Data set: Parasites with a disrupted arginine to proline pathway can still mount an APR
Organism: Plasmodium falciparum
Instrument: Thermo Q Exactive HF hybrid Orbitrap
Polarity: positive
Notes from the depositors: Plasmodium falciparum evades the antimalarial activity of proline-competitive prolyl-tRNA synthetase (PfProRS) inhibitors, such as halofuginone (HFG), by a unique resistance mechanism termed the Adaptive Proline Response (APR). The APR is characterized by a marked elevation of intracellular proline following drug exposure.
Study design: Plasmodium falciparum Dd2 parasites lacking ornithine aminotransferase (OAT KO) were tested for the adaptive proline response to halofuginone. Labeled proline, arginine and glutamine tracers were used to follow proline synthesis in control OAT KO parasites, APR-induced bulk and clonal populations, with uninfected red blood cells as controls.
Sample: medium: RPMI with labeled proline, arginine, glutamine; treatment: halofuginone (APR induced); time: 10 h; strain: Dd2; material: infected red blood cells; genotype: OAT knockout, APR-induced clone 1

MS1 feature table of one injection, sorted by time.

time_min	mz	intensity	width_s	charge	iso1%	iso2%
0.44	100.076	9.4e5	1	1	10	-
0.44	212.074	2.7e6	1	1	10	27
0.44	81.045	9.4e5	1	-	-	-
0.44	107.060	5.4e5	1	-	-	-
0.44	99.055	3.5e5	1	-	-	-
0.44	98.047	3.4e5	1	-	-	-
0.45	161.082	2.5e6	1	1	9	-
0.45	85.040	2.4e6	1	1	3	4
0.45	198.185	2.3e6	1	1	10	1
0.45	124.083	1.6e6	1	1	3	-
0.45	196.170	1.5e6	1	-	-	-
0.45	94.052	1.3e6	1	-	-	-
0.45	179.093	1.1e6	1	1	8	-
0.45	149.082	9.9e5	1	-	-	-
0.45	77.038	9.5e5	1	1	6	-
0.45	135.079	7.9e5	1	-	-	-
0.45	215.089	6.0e5	1	-	-	-
0.45	112.063	5.7e5	1	-	-	-
0.45	120.056	5.2e5	1	-	-	-
0.45	100.039	3.4e5	1	-	-	-
0.45	215.087	3.4e5	2	-	-	-
0.47	194.154	8.2e5	2	-	-	-
0.47	171.149	6.2e5	4	-	-	-
0.48	173.201	1.8e6	2	-	-	-
0.48	169.170	1.0e6	2	-	-	-
0.48	141.000	2.9e6	1	1	6	4
0.48	231.116	2.4e6	2	1	12	4
0.48	118.065	1.4e6	2	1	11	-
0.48	171.185	1.2e6	1	-	-	-
0.48	77.038	1.1e6	2	1	8	-
0.48	259.147	6.3e5	2	1	16	-
0.48	210.058	4.0e5	1	-	-	-
0.49	100.076	3.2e6	5	1	6	-
0.50	195.088	9.1e5	5	-	-	-
0.50	146.154	6.2e5	3	-	-	-
0.54	116.107	4.4e5	4	-	-	-
0.54	146.154	7.9e5	1	-	-	-
0.56	186.222	2.4e6	1	-	-	-
0.56	173.201	1.7e6	4	-	-	-
0.56	169.170	1.4e6	4	-	-	-
